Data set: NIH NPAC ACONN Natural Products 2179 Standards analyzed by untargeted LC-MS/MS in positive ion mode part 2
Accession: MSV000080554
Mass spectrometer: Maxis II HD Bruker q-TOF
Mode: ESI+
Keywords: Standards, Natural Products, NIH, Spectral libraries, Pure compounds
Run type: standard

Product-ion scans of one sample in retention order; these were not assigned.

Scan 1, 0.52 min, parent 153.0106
MZ | 78.9961 | 97.0077 | 101.0139 | 104.9955 | 110.0201 | 123.0072 | 139.0029 | 140.9810 | 141.0147 | 141.9901
height | 350 | 1000 | 242 | 135 | 154 | 249 | 179 | 250 | 194 | 145

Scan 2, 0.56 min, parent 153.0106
MZ | 78.9958 | 79.0199 | 97.0086 | 101.0157 | 104.9938 | 108.9913 | 110.0193 | 123.0090 | 140.9806 | 141.0174
height | 360 | 141 | 1000 | 155 | 132 | 236 | 212 | 317 | 303 | 517

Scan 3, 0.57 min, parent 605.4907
MZ | 152.9473 | 155.9347 | 170.9584 | 173.9452 | 188.9701 | 247.9328 | 545.4885 | 545.9909 | 565.9674 | 575.4923
height | 463 | 230 | 941 | 114 | 262 | 114 | 1000 | 221 | 129 | 108

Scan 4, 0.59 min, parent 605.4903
MZ | 152.9478 | 155.9341 | 170.9586 | 188.9669 | 247.9335 | 545.4896 | 545.9911 | 546.4954 | 566.4851 | 575.4894
height | 312 | 179 | 1000 | 97 | 99 | 713 | 112 | 91 | 122 | 114

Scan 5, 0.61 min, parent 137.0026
MZ | 76.9993 | 77.9878 | 86.0029 | 86.9921 | 95.0095 | 95.9992 | 97.0063 | 104.0150 | 116.0071 | 125.0113
height | 91 | 151 | 226 | 708 | 1000 | 615 | 91 | 486 | 104 | 91

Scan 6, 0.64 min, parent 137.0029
MZ | 77.9862 | 86.0045 | 86.9921 | 87.9953 | 95.0101 | 95.9987 | 97.0033 | 104.0128 | 108.0128 | 116.0080
height | 225 | 231 | 583 | 96 | 1000 | 740 | 141 | 286 | 86 | 118

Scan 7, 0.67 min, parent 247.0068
MZ | 125.0008 | 140.9968 | 143.0119 | 153.8933 | 159.0079 | 168.9198 | 168.9908 | 171.9050 | 186.9281 | 187.0016
height | 278 | 226 | 435 | 237 | 1000 | 257 | 318 | 343 | 422 | 623

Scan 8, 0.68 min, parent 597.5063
MZ | 170.9588 | 507.5038 | 519.4961 | 519.9949 | 528.4261 | 528.4998 | 528.9976 | 529.4971 | 537.5071 | 545.4883
height | 115 | 48 | 155 | 46 | 45 | 1000 | 56 | 49 | 121 | 49

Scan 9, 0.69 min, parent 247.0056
MZ | 143.0119 | 143.9853 | 153.8950 | 159.0083 | 168.9175 | 168.9912 | 171.9047 | 186.9283 | 187.0017 | 189.9165
height | 403 | 167 | 177 | 1000 | 263 | 323 | 295 | 563 | 707 | 156

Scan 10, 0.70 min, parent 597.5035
MZ | 136.9769 | 170.9594 | 173.0015 | 254.9685 | 404.4934 | 507.4984 | 519.4976 | 528.5002 | 528.9996 | 537.5004
height | 182 | 270 | 188 | 94 | 97 | 115 | 455 | 1000 | 379 | 128

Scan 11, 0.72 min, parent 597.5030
MZ | 321.9272 | 451.4990 | 507.4988 | 519.4885 | 528.5007 | 528.9989 | 537.5063 | 545.4926 | 545.9845 | 565.9767
height | 99 | 258 | 125 | 339 | 1000 | 326 | 105 | 122 | 85 | 87

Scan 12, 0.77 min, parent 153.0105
MZ | 78.9966 | 97.0088 | 101.0162 | 104.9950 | 110.0199 | 118.0188 | 123.0091 | 138.9963 | 140.9778 | 141.0165
height | 177 | 1000 | 177 | 163 | 246 | 186 | 270 | 138 | 153 | 379

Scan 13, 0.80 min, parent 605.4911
MZ | 152.9471 | 155.9353 | 170.9581 | 188.9675 | 247.9343 | 545.4891 | 545.9864 | 546.4860 | 565.9621 | 575.4930
height | 497 | 201 | 952 | 140 | 123 | 1000 | 245 | 128 | 115 | 211

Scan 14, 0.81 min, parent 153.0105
MZ | 78.9951 | 79.0202 | 97.0087 | 104.9945 | 110.0196 | 118.0156 | 123.0078 | 132.0147 | 141.0168 | 141.9868
height | 422 | 166 | 1000 | 148 | 174 | 181 | 245 | 149 | 328 | 184

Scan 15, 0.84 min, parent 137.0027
MZ | 76.9974 | 77.9869 | 83.8979 | 86.0026 | 86.9935 | 95.0099 | 95.9990 | 104.0152 | 116.0058 | 118.9491
height | 129 | 182 | 60 | 390 | 431 | 835 | 1000 | 312 | 297 | 66

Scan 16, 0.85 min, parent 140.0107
MZ | 78.9966 | 79.0214 | 89.9933 | 97.0083 | 99.0040 | 101.9922 | 104.9634 | 123.9614 | 124.9666 | 126.9820
height | 567 | 315 | 201 | 627 | 1000 | 336 | 246 | 273 | 637 | 259

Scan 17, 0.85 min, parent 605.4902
MZ | 137.9249 | 152.9476 | 155.9345 | 170.9582 | 173.9465 | 188.9693 | 247.9312 | 545.4915 | 545.9896 | 575.4963
height | 147 | 488 | 190 | 1000 | 106 | 148 | 90 | 924 | 273 | 143

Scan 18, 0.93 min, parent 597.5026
MZ | 170.9578 | 453.9585 | 519.4937 | 519.9838 | 520.4948 | 528.4969 | 529.0012 | 537.5067 | 545.4910 | 565.9722
height | 73 | 86 | 318 | 86 | 88 | 1000 | 128 | 141 | 122 | 101

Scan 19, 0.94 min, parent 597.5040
MZ | 152.9507 | 170.9578 | 321.9145 | 395.4884 | 451.4930 | 507.4960 | 519.4866 | 528.4973 | 529.0002 | 565.9662
height | 171 | 343 | 159 | 165 | 210 | 157 | 405 | 1000 | 311 | 145

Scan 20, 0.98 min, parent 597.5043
MZ | 155.9374 | 442.4889 | 451.9999 | 454.9440 | 507.5034 | 519.4999 | 520.0015 | 528.4975 | 529.0021 | 537.5059
height | 81 | 80 | 79 | 114 | 79 | 136 | 111 | 1000 | 277 | 114

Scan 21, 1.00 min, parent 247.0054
MZ | 125.0030 | 143.0124 | 143.9831 | 153.8972 | 159.0079 | 168.9185 | 168.9937 | 171.9048 | 186.9282 | 187.0035
height | 233 | 505 | 260 | 241 | 1000 | 245 | 201 | 372 | 469 | 496

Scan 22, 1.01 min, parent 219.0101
MZ | 97.0047 | 99.0026 | 140.9978 | 143.9512 | 143.9831 | 145.9779 | 150.9533 | 159.0075 | 176.9568 | 201.0027
height | 57 | 57 | 272 | 64 | 503 | 91 | 70 | 1000 | 63 | 77

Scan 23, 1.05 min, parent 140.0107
MZ | 78.9962 | 80.9895 | 80.9998 | 97.0082 | 99.0024 | 101.9986 | 119.0130 | 123.8737 | 124.9640 | 134.9622
height | 292 | 178 | 183 | 1000 | 271 | 231 | 242 | 196 | 247 | 230

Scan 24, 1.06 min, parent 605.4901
MZ | 137.9246 | 152.9473 | 155.9355 | 170.9577 | 173.9443 | 188.9671 | 545.4892 | 545.9919 | 546.4893 | 575.4902
height | 107 | 614 | 195 | 1000 | 122 | 196 | 834 | 256 | 139 | 171

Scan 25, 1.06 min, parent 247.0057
MZ | 125.0027 | 143.0114 | 143.9832 | 153.8939 | 159.0066 | 168.9174 | 168.9898 | 171.9051 | 186.9292 | 187.0016
height | 246 | 264 | 371 | 276 | 1000 | 212 | 244 | 540 | 624 | 613

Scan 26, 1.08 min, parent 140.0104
MZ | 78.0117 | 78.9977 | 81.0208 | 96.0079 | 97.0075 | 99.0047 | 115.0071 | 116.9847 | 124.9483 | 125.9736
height | 141 | 196 | 170 | 168 | 557 | 1000 | 196 | 145 | 233 | 130

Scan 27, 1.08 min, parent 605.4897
MZ | 152.9473 | 155.9344 | 170.9579 | 172.9568 | 188.9670 | 247.9331 | 489.4807 | 545.4905 | 545.9883 | 575.4922
height | 632 | 143 | 925 | 94 | 141 | 104 | 107 | 1000 | 273 | 212

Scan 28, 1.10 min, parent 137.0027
MZ | 77.0174 | 77.9862 | 79.0769 | 86.0037 | 86.9930 | 95.0100 | 95.9993 | 97.0015 | 104.0166 | 116.0055
height | 66 | 278 | 65 | 234 | 782 | 1000 | 660 | 247 | 824 | 119

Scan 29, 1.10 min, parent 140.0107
MZ | 78.9966 | 80.9868 | 97.0081 | 99.0024 | 101.0059 | 108.9920 | 110.0086 | 113.9937 | 117.0133 | 119.0180
height | 341 | 117 | 1000 | 340 | 176 | 142 | 124 | 125 | 207 | 132

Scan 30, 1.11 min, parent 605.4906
MZ | 137.9246 | 152.9470 | 155.9334 | 170.9572 | 188.9690 | 247.9323 | 545.4901 | 545.9902 | 546.4908 | 575.4911
height | 137 | 514 | 149 | 881 | 174 | 152 | 1000 | 221 | 122 | 181

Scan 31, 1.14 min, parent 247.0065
MZ | 90.9025 | 143.0130 | 143.9830 | 153.8940 | 159.0070 | 168.9946 | 171.9048 | 186.9282 | 187.0030 | 189.9163
height | 207 | 376 | 365 | 407 | 1000 | 248 | 408 | 558 | 583 | 188

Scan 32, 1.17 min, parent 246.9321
MZ | 143.0122 | 143.9844 | 153.8944 | 159.0082 | 168.9175 | 168.9921 | 171.9047 | 186.9286 | 187.0030 | 189.9144
height | 693 | 418 | 263 | 1000 | 473 | 483 | 528 | 860 | 960 | 285

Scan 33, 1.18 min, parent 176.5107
MZ | 76.9990 | 86.0030 | 86.9931 | 95.0095 | 96.0028 | 104.0147 | 105.0107 | 116.0063 | 125.0115 | 146.0078
height | 70 | 302 | 153 | 1000 | 142 | 587 | 54 | 284 | 157 | 148

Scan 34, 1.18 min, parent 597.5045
MZ | 170.9560 | 175.9881 | 451.4903 | 507.4977 | 519.4919 | 528.4981 | 529.0040 | 538.5037 | 545.9749 | 565.9681
height | 98 | 90 | 102 | 126 | 250 | 1000 | 223 | 102 | 86 | 133

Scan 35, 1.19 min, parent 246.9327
MZ | 125.0007 | 143.0117 | 143.9826 | 153.8954 | 159.0068 | 168.9175 | 168.9910 | 171.9069 | 186.9292 | 187.0024
height | 310 | 456 | 410 | 273 | 1000 | 263 | 304 | 404 | 753 | 521

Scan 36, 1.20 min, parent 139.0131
MZ | 78.9970 | 79.0205 | 88.9928 | 97.0081 | 104.9596 | 109.0116 | 117.0169 | 118.0194 | 122.9669 | 123.9800
height | 367 | 227 | 246 | 1000 | 230 | 152 | 102 | 132 | 254 | 134

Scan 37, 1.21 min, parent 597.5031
MZ | 95.0123 | 154.9862 | 172.9996 | 451.4938 | 519.4931 | 528.4985 | 528.9949 | 529.5022 | 537.4996 | 565.9669
height | 121 | 202 | 81 | 90 | 188 | 1000 | 252 | 137 | 116 | 155

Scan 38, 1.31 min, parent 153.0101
MZ | 78.9945 | 97.0083 | 101.0144 | 104.9964 | 109.0125 | 110.0169 | 118.0176 | 123.0114 | 140.9782 | 141.0160
height | 242 | 1000 | 398 | 187 | 148 | 250 | 157 | 175 | 211 | 555

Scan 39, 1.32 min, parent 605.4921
MZ | 137.9240 | 152.9462 | 155.9378 | 170.9578 | 188.9687 | 247.9306 | 545.4901 | 545.9871 | 546.4903 | 575.4895
height | 106 | 351 | 184 | 994 | 177 | 151 | 1000 | 323 | 112 | 110

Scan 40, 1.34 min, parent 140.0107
MZ | 73.8984 | 78.9574 | 78.9943 | 80.9883 | 97.0056 | 99.0046 | 110.0088 | 124.9675 | 127.9531 | 136.9576
height | 285 | 243 | 205 | 303 | 1000 | 716 | 212 | 632 | 177 | 205

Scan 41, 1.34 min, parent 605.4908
MZ | 152.9477 | 155.9341 | 170.9585 | 173.9454 | 188.9677 | 536.4866 | 545.4908 | 545.9841 | 565.9682 | 575.4921
height | 410 | 149 | 1000 | 93 | 192 | 110 | 556 | 177 | 180 | 108

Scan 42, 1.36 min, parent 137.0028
MZ | 77.9894 | 86.0036 | 86.9933 | 95.0091 | 95.9999 | 104.0148 | 108.0042 | 116.0073 | 120.9593 | 125.0112
height | 246 | 600 | 792 | 1000 | 638 | 381 | 106 | 107 | 90 | 160

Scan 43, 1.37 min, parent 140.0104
MZ | 78.9935 | 80.9914 | 88.9954 | 90.9791 | 96.9638 | 97.0061 | 99.0033 | 117.0101 | 119.1613 | 124.9657
height | 578 | 131 | 233 | 314 | 205 | 1000 | 601 | 174 | 187 | 335

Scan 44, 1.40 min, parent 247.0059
MZ | 125.0032 | 140.9945 | 143.0144 | 143.9833 | 159.0075 | 168.9176 | 168.9921 | 171.9046 | 186.9291 | 187.0020
height | 202 | 154 | 258 | 273 | 1000 | 206 | 340 | 165 | 510 | 629

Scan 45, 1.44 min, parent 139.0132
MZ | 78.9966 | 79.0193 | 95.0091 | 96.0030 | 97.0080 | 99.0095 | 104.9576 | 118.0174 | 120.9818 | 123.9774
height | 314 | 160 | 79 | 153 | 1000 | 110 | 67 | 72 | 54 | 68

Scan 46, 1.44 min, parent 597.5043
MZ | 136.9748 | 154.9866 | 172.9989 | 247.9386 | 498.4882 | 519.9955 | 528.4991 | 528.9994 | 537.5121 | 575.4944
height | 106 | 127 | 139 | 129 | 202 | 79 | 1000 | 233 | 137 | 78

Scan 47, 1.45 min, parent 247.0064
MZ | 125.0024 | 143.0115 | 143.9841 | 153.8941 | 159.0073 | 168.9163 | 168.9924 | 171.9057 | 186.9273 | 187.0023
height | 199 | 417 | 277 | 254 | 1000 | 205 | 443 | 560 | 638 | 662

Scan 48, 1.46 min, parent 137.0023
MZ | 77.9872 | 86.0034 | 86.9918 | 95.0093 | 95.9992 | 97.0084 | 102.9532 | 104.0152 | 116.0065 | 125.0108
height | 238 | 258 | 963 | 1000 | 571 | 124 | 117 | 467 | 113 | 148

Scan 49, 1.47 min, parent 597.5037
MZ | 154.9860 | 172.9936 | 433.9464 | 451.4945 | 498.4972 | 519.4927 | 528.4997 | 529.0007 | 537.5081 | 545.9588
height | 210 | 142 | 125 | 203 | 132 | 387 | 1000 | 349 | 218 | 184

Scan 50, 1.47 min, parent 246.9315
MZ | 143.0120 | 143.9839 | 153.8970 | 159.0080 | 168.9178 | 168.9926 | 171.9045 | 186.9285 | 187.0018 | 189.9154
height | 459 | 325 | 255 | 1000 | 388 | 176 | 561 | 428 | 577 | 184

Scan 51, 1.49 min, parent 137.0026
MZ | 77.9843 | 86.0029 | 86.9935 | 95.0091 | 95.9981 | 97.0005 | 100.0044 | 104.0152 | 116.0083 | 125.0111
height | 335 | 652 | 900 | 1000 | 979 | 99 | 75 | 757 | 229 | 77

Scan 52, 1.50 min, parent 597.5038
MZ | 170.9601 | 173.0054 | 442.4864 | 451.4904 | 507.5037 | 519.4974 | 528.4970 | 528.9944 | 537.5049 | 545.9594
height | 108 | 82 | 118 | 144 | 113 | 315 | 1000 | 335 | 187 | 79

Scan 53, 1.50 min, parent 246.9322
MZ | 90.9033 | 125.0020 | 143.0128 | 143.9834 | 159.0077 | 168.9155 | 168.9916 | 171.9042 | 186.9275 | 187.0010
height | 186 | 246 | 560 | 350 | 1000 | 274 | 275 | 353 | 433 | 546

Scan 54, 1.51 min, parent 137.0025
MZ | 77.9870 | 86.0050 | 86.9754 | 86.9924 | 87.9993 | 95.0093 | 95.9992 | 96.9998 | 104.0144 | 116.0058
height | 243 | 285 | 137 | 666 | 139 | 930 | 1000 | 107 | 582 | 175

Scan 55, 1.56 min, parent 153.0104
MZ | 78.9960 | 97.0076 | 101.0135 | 104.9945 | 109.0101 | 110.0206 | 123.0101 | 140.9786 | 141.0173 | 141.9880
height | 282 | 1000 | 444 | 215 | 214 | 334 | 340 | 400 | 473 | 157

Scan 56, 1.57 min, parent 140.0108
MZ | 76.9619 | 78.9964 | 80.9914 | 83.9919 | 97.0069 | 99.0022 | 100.0085 | 101.0073 | 104.9572 | 124.9704
height | 174 | 531 | 277 | 214 | 1000 | 494 | 314 | 197 | 182 | 343

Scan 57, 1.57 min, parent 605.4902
MZ | 137.9220 | 152.9468 | 155.9358 | 170.9587 | 188.9702 | 536.4863 | 545.4883 | 545.9927 | 546.4910 | 575.4977
height | 93 | 455 | 245 | 1000 | 163 | 100 | 937 | 197 | 127 | 210

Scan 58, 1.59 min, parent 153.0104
MZ | 78.9965 | 90.9800 | 97.0082 | 101.0152 | 104.9959 | 118.0175 | 123.0092 | 140.9794 | 141.0196 | 141.9919
height | 140 | 106 | 1000 | 98 | 183 | 95 | 89 | 198 | 190 | 100

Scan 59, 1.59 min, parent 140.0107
MZ | 77.9853 | 78.9969 | 80.9938 | 85.9973 | 97.0081 | 99.0058 | 109.9761 | 118.9900 | 122.9839 | 124.9649
height | 250 | 615 | 547 | 399 | 917 | 1000 | 322 | 511 | 376 | 866

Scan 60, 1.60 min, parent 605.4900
MZ | 137.9243 | 152.9484 | 155.9328 | 170.9590 | 173.9441 | 188.9714 | 545.4887 | 545.9945 | 565.9631 | 575.4903
height | 138 | 539 | 181 | 988 | 138 | 177 | 1000 | 163 | 130 | 242

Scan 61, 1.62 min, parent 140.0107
MZ | 78.9577 | 78.9987 | 80.0218 | 80.9915 | 97.0081 | 99.0018 | 110.0094 | 113.0212 | 124.9623 | 140.0124
height | 96 | 181 | 116 | 100 | 1000 | 299 | 95 | 100 | 122 | 107

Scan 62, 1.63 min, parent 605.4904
MZ | 137.9250 | 152.9473 | 155.9330 | 170.9581 | 188.9691 | 319.9376 | 545.4890 | 545.9907 | 546.4901 | 575.4926
height | 87 | 555 | 186 | 1000 | 166 | 68 | 427 | 170 | 77 | 116

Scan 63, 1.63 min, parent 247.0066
MZ | 143.0124 | 143.9844 | 153.8934 | 159.0078 | 168.9177 | 168.9913 | 171.9047 | 186.9286 | 187.0014 | 189.9158
height | 520 | 269 | 239 | 1000 | 412 | 419 | 743 | 804 | 774 | 249

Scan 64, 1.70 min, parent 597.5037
MZ | 136.9764 | 154.9870 | 321.9270 | 451.4918 | 498.4976 | 519.4948 | 528.4969 | 528.9913 | 537.5065 | 565.9713
height | 72 | 72 | 76 | 78 | 117 | 307 | 1000 | 268 | 75 | 81

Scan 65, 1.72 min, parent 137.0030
MZ | 77.9878 | 86.0018 | 86.9924 | 94.0447 | 95.0094 | 95.9990 | 97.0031 | 104.0156 | 116.0064 | 125.0092
height | 396 | 155 | 888 | 50 | 1000 | 656 | 96 | 317 | 161 | 64

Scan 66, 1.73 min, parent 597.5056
MZ | 95.0105 | 154.9845 | 172.9929 | 247.9377 | 489.4915 | 519.4908 | 528.5013 | 529.0027 | 529.5012 | 537.5002
height | 57 | 161 | 66 | 57 | 54 | 300 | 1000 | 115 | 78 | 109

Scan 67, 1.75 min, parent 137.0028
MZ | 77.9884 | 86.0049 | 86.9932 | 87.9980 | 95.0101 | 95.9986 | 102.9512 | 104.0154 | 120.9660 | 125.0117
height | 514 | 611 | 896 | 212 | 1000 | 801 | 283 | 738 | 258 | 468

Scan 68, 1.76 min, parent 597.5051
MZ | 136.9757 | 154.9858 | 172.9964 | 507.5027 | 519.4912 | 528.4984 | 528.9990 | 529.4993 | 537.5062 | 545.4894
height | 111 | 122 | 75 | 73 | 348 | 1000 | 200 | 77 | 284 | 80

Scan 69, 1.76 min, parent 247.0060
MZ | 90.9039 | 125.0036 | 143.0123 | 143.9844 | 153.8949 | 159.0079 | 168.9943 | 171.9042 | 186.9281 | 187.0024
height | 187 | 266 | 552 | 469 | 294 | 1000 | 248 | 522 | 765 | 632

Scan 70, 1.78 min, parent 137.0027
MZ | 77.9889 | 86.0035 | 86.9932 | 87.9902 | 95.0107 | 95.9987 | 97.0036 | 104.0143 | 105.0073 | 116.0065
height | 162 | 263 | 646 | 75 | 1000 | 720 | 112 | 303 | 119 | 234

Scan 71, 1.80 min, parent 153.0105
MZ | 78.9965 | 79.0202 | 97.0085 | 101.0140 | 104.9963 | 122.9698 | 123.0070 | 138.9988 | 140.9821 | 141.0144
height | 191 | 100 | 1000 | 143 | 293 | 80 | 379 | 134 | 166 | 252

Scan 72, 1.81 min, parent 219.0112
MZ | 104.0148 | 140.9626 | 140.9972 | 143.9257 | 143.9844 | 145.9797 | 158.9533 | 159.0064 | 161.0067 | 176.9821
height | 63 | 54 | 87 | 101 | 266 | 81 | 132 | 1000 | 93 | 59

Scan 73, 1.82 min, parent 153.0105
MZ | 78.9995 | 97.0073 | 101.0141 | 109.0098 | 110.0167 | 118.0183 | 123.0080 | 140.9805 | 141.0151 | 141.9910
height | 208 | 1000 | 364 | 165 | 138 | 199 | 280 | 375 | 342 | 191

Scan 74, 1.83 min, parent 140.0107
MZ | 78.9974 | 80.9955 | 86.0012 | 88.9910 | 97.0082 | 99.0044 | 124.9644 | 124.9990 | 125.0347 | 125.9576
height | 376 | 140 | 118 | 220 | 1000 | 610 | 465 | 239 | 104 | 118

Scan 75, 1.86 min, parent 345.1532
MZ | 118.9617 | 139.0535 | 144.9493 | 144.9667 | 181.0165 | 201.0411 | 243.0146 | 266.9510 | 267.0606 | 345.1516
height | 83 | 85 | 155 | 134 | 92 | 91 | 83 | 86 | 90 | 1000

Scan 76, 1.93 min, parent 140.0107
MZ | 78.9970 | 80.9922 | 88.9926 | 96.9883 | 97.0089 | 99.0045 | 106.9895 | 122.9531 | 124.9647 | 125.0012
height | 1000 | 169 | 110 | 123 | 698 | 434 | 162 | 199 | 391 | 115

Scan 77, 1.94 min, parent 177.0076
MZ | 76.9980 | 86.0029 | 86.9928 | 95.0089 | 96.0060 | 97.0048 | 104.0147 | 108.9949 | 116.0060 | 117.0041
height | 93 | 228 | 124 | 1000 | 264 | 103 | 319 | 96 | 190 | 146

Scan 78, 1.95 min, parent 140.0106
MZ | 78.9964 | 79.0202 | 80.9942 | 86.9736 | 89.9911 | 97.0053 | 99.0033 | 109.9472 | 110.0099 | 110.9819
height | 174 | 118 | 404 | 152 | 147 | 1000 | 835 | 146 | 107 | 122

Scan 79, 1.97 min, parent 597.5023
MZ | 79.0155 | 136.9751 | 137.0593 | 154.9846 | 165.0560 | 451.5054 | 519.4949 | 528.4969 | 528.9941 | 565.9708
height | 140 | 157 | 141 | 177 | 181 | 208 | 334 | 1000 | 294 | 117

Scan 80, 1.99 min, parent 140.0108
MZ | 78.9968 | 91.9861 | 97.0094 | 99.0037 | 100.9987 | 104.0155 | 105.9713 | 124.9678 | 125.9729 | 137.9399
height | 374 | 126 | 644 | 1000 | 133 | 113 | 92 | 96 | 143 | 96

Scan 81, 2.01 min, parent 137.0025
MZ | 77.9874 | 86.0018 | 86.9931 | 87.9975 | 95.0092 | 95.9988 | 97.0049 | 102.9536 | 104.0159 | 105.0152
height | 444 | 440 | 1000 | 137 | 835 | 920 | 122 | 79 | 590 | 102

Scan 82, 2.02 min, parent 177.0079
MZ | 86.0029 | 86.9953 | 95.0095 | 96.0070 | 97.0042 | 104.0145 | 105.0113 | 116.0058 | 117.0029 | 125.0102
height | 269 | 223 | 1000 | 271 | 124 | 531 | 114 | 181 | 141 | 114

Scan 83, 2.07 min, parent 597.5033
MZ | 136.9761 | 137.0593 | 154.9862 | 165.0505 | 321.9266 | 451.4943 | 507.5075 | 519.4910 | 528.4986 | 529.0007
height | 91 | 115 | 117 | 110 | 90 | 104 | 123 | 435 | 1000 | 247

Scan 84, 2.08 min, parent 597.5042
MZ | 154.9862 | 404.4863 | 442.4862 | 451.4927 | 507.4970 | 519.4819 | 528.4975 | 529.0039 | 529.4872 | 537.5032
height | 102 | 47 | 88 | 52 | 99 | 141 | 1000 | 122 | 94 | 161

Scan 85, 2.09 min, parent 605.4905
MZ | 123.9972 | 137.9242 | 140.0682 | 152.9481 | 155.9338 | 170.9586 | 247.9357 | 545.4924 | 545.9951 | 546.4811
height | 106 | 224 | 134 | 438 | 154 | 1000 | 103 | 941 | 148 | 154

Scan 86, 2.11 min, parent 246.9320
MZ | 140.9964 | 143.0116 | 143.9837 | 153.8934 | 159.0073 | 168.9173 | 168.9920 | 171.9037 | 186.9289 | 187.0040
height | 240 | 413 | 441 | 366 | 985 | 233 | 276 | 573 | 1000 | 482

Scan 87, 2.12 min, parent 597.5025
MZ | 136.9744 | 170.9599 | 321.9343 | 395.4878 | 442.4907 | 498.4938 | 519.4965 | 520.0157 | 528.4972 | 529.0009
height | 201 | 79 | 78 | 86 | 82 | 140 | 119 | 147 | 1000 | 242

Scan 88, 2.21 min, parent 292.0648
MZ | 98.9757 | 107.0506 | 116.9852 | 120.0269 | 134.9963 | 152.9981 | 165.0563 | 173.0144 | 176.9857 | 190.9626
height | 866 | 174 | 685 | 224 | 393 | 201 | 1000 | 208 | 502 | 260

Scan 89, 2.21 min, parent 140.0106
MZ | 80.9931 | 93.9783 | 97.0082 | 99.0036 | 102.9870 | 119.0158 | 124.9633 | 125.0033 | 125.9554 | 125.9747
height | 109 | 115 | 1000 | 752 | 207 | 176 | 108 | 260 | 103 | 138

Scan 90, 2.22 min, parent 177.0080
MZ | 86.0035 | 86.9949 | 95.0098 | 96.0062 | 97.0049 | 104.0156 | 105.0126 | 116.0060 | 117.0037 | 125.0126
height | 172 | 121 | 1000 | 289 | 83 | 377 | 137 | 219 | 119 | 137

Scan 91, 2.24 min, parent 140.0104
MZ | 72.9584 | 78.9976 | 79.0192 | 97.0063 | 99.0034 | 108.9727 | 110.0097 | 117.0184 | 124.9654 | 127.9501
height | 222 | 355 | 127 | 1000 | 645 | 246 | 305 | 217 | 436 | 205

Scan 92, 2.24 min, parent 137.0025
MZ | 77.9878 | 86.0032 | 86.9936 | 87.9971 | 95.0085 | 95.9988 | 97.0037 | 98.9866 | 104.0133 | 116.0065
height | 154 | 357 | 958 | 109 | 1000 | 957 | 288 | 116 | 509 | 273

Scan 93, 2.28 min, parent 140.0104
MZ | 78.9962 | 80.9897 | 97.0073 | 99.0037 | 101.9904 | 104.9591 | 111.9553 | 113.0216 | 122.9372 | 124.9653
height | 325 | 529 | 949 | 751 | 199 | 171 | 267 | 171 | 175 | 1000

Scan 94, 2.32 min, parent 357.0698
MZ | 79.0204 | 98.9769 | 134.9802 | 152.9923 | 170.9999 | 239.0215 | 244.0177 | 253.0215 | 262.0270 | 318.0636
height | 574 | 143 | 340 | 202 | 136 | 218 | 153 | 1000 | 274 | 549

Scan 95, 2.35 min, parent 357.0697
MZ | 79.0205 | 98.9776 | 134.9807 | 152.9896 | 187.0426 | 234.9975 | 239.0227 | 253.0194 | 262.0253 | 318.0590
height | 392 | 320 | 563 | 416 | 297 | 315 | 538 | 1000 | 604 | 286

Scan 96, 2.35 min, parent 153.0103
MZ | 69.9511 | 78.9999 | 90.9798 | 97.0096 | 101.0150 | 102.0152 | 104.9951 | 123.0106 | 140.9780 | 141.0175
height | 121 | 477 | 127 | 1000 | 293 | 135 | 185 | 449 | 182 | 493

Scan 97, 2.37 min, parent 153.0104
MZ | 78.9976 | 97.0087 | 101.0147 | 104.9947 | 122.9715 | 132.0154 | 138.9977 | 140.9783 | 141.0177 | 141.9871
height | 373 | 939 | 448 | 155 | 175 | 394 | 245 | 324 | 1000 | 269

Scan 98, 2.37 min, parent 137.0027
MZ | 77.9893 | 86.0026 | 86.9935 | 95.0095 | 95.9985 | 97.0040 | 99.0056 | 104.0149 | 116.0061 | 125.0108
height | 170 | 243 | 762 | 795 | 1000 | 133 | 78 | 315 | 167 | 139

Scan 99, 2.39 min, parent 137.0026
MZ | 77.9887 | 86.0048 | 86.9929 | 87.9979 | 95.0090 | 95.9994 | 102.9530 | 104.0149 | 116.0065 | 125.0122
height | 194 | 206 | 737 | 76 | 1000 | 787 | 70 | 470 | 240 | 182

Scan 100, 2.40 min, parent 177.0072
MZ | 86.0022 | 86.9946 | 95.0091 | 96.0069 | 104.0148 | 105.0117 | 116.0065 | 117.0028 | 118.0007 | 147.0055
height | 420 | 239 | 1000 | 258 | 559 | 124 | 256 | 154 | 151 | 136

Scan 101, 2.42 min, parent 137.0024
MZ | 74.9731 | 77.9875 | 86.0032 | 86.9914 | 95.0092 | 95.9984 | 97.0046 | 99.0092 | 104.0145 | 116.0059
height | 55 | 398 | 287 | 591 | 1000 | 712 | 173 | 124 | 648 | 194

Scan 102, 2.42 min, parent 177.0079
MZ | 86.0030 | 86.9932 | 95.0097 | 96.0055 | 97.0055 | 104.0147 | 105.0133 | 116.0071 | 117.0051 | 125.0117
height | 251 | 152 | 1000 | 346 | 112 | 494 | 98 | 292 | 224 | 99

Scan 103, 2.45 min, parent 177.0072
MZ | 86.0025 | 86.9973 | 95.0099 | 96.0069 | 97.0037 | 104.0152 | 108.9955 | 116.0061 | 117.0048 | 147.0070
height | 280 | 110 | 1000 | 342 | 104 | 449 | 135 | 210 | 151 | 124

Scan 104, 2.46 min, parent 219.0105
MZ | 140.9985 | 142.9900 | 143.9315 | 143.9816 | 158.9567 | 159.0076 | 165.9674 | 201.0042 | 203.9883 | 219.0101
height | 101 | 36 | 37 | 246 | 109 | 1000 | 42 | 41 | 64 | 153

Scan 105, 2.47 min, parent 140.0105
MZ | 78.9907 | 80.9872 | 88.9920 | 97.0090 | 99.0055 | 109.0164 | 110.0106 | 117.0145 | 124.9623 | 124.9890
height | 426 | 234 | 476 | 811 | 1000 | 179 | 402 | 212 | 512 | 226

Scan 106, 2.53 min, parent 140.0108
MZ | 78.9987 | 80.9879 | 88.9906 | 97.0073 | 99.0016 | 110.0121 | 118.9959 | 122.9867 | 125.0072 | 134.9604
height | 285 | 179 | 279 | 1000 | 562 | 158 | 126 | 277 | 331 | 154

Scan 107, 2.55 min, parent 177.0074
MZ | 86.0046 | 86.9947 | 95.0091 | 96.0058 | 97.0015 | 104.0143 | 116.0060 | 117.0035 | 118.0008 | 125.0125
height | 301 | 171 | 1000 | 486 | 145 | 539 | 228 | 147 | 204 | 163

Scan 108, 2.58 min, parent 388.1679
MZ | 133.1010 | 157.1034 | 200.0469 | 219.0180 | 237.0290 | 261.0284 | 279.0404 | 321.0537 | 340.1561 | 340.6616
height | 217 | 240 | 255 | 463 | 729 | 359 | 1000 | 609 | 459 | 368

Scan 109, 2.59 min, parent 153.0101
MZ | 74.9295 | 78.9974 | 88.9930 | 96.9743 | 97.0081 | 101.0130 | 110.0217 | 138.9990 | 140.9802 | 141.9876
height | 249 | 358 | 167 | 147 | 1000 | 188 | 254 | 201 | 367 | 306

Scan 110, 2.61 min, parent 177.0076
MZ | 86.0038 | 86.9952 | 95.0095 | 96.0066 | 97.0036 | 104.0141 | 105.0119 | 116.0066 | 117.0042 | 118.0010
height | 234 | 107 | 1000 | 202 | 133 | 613 | 92 | 202 | 154 | 100

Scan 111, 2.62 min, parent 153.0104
MZ | 78.9963 | 79.0211 | 90.9455 | 97.0086 | 101.0130 | 118.0158 | 123.0080 | 124.9865 | 132.0168 | 141.0150
height | 414 | 153 | 175 | 1000 | 216 | 165 | 194 | 160 | 186 | 255

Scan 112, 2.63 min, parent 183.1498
MZ | 72.0792 | 72.9363 | 90.9489 | 116.9099 | 117.9759 | 122.9951 | 123.9930 | 134.9205 | 152.9300 | 168.9633
height | 670 | 492 | 490 | 641 | 436 | 347 | 1000 | 689 | 595 | 310

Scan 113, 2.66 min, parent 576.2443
MZ | 219.0182 | 237.0313 | 261.0307 | 279.0388 | 287.2022 | 321.0481 | 339.0471 | 425.3392 | 434.2228 | 498.2253
height | 412 | 921 | 332 | 1000 | 200 | 199 | 381 | 233 | 233 | 182

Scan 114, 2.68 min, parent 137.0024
MZ | 71.0067 | 77.9878 | 86.0032 | 86.9932 | 95.0079 | 95.9984 | 99.0065 | 104.0141 | 108.0117 | 116.0047
height | 80 | 144 | 228 | 1000 | 716 | 731 | 121 | 498 | 53 | 84

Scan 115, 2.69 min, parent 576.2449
MZ | 85.0280 | 195.0160 | 237.0299 | 261.0270 | 279.0364 | 321.0472 | 339.0462 | 394.2006 | 435.2052 | 498.2265
height | 385 | 274 | 1000 | 275 | 729 | 224 | 610 | 246 | 288 | 242

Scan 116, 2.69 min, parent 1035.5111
MZ | 79.0210 | 83.0475 | 111.0460 | 127.0383 | 129.0538 | 145.0496 | 273.0974 | 309.1174 | 469.3348 | 470.3298
height | 662 | 756 | 1000 | 448 | 417 | 318 | 667 | 537 | 894 | 335

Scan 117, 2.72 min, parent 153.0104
MZ | 74.9311 | 97.0075 | 101.0135 | 104.9916 | 108.9873 | 113.9993 | 122.9702 | 140.9807 | 141.0148 | 141.9851
height | 211 | 1000 | 324 | 238 | 165 | 198 | 219 | 215 | 265 | 345

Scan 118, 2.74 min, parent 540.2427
MZ | 147.1207 | 159.1167 | 219.0179 | 237.0300 | 279.0378 | 281.2292 | 331.1466 | 331.6541 | 492.2299 | 501.2407
height | 201 | 281 | 292 | 731 | 1000 | 566 | 495 | 248 | 216 | 378
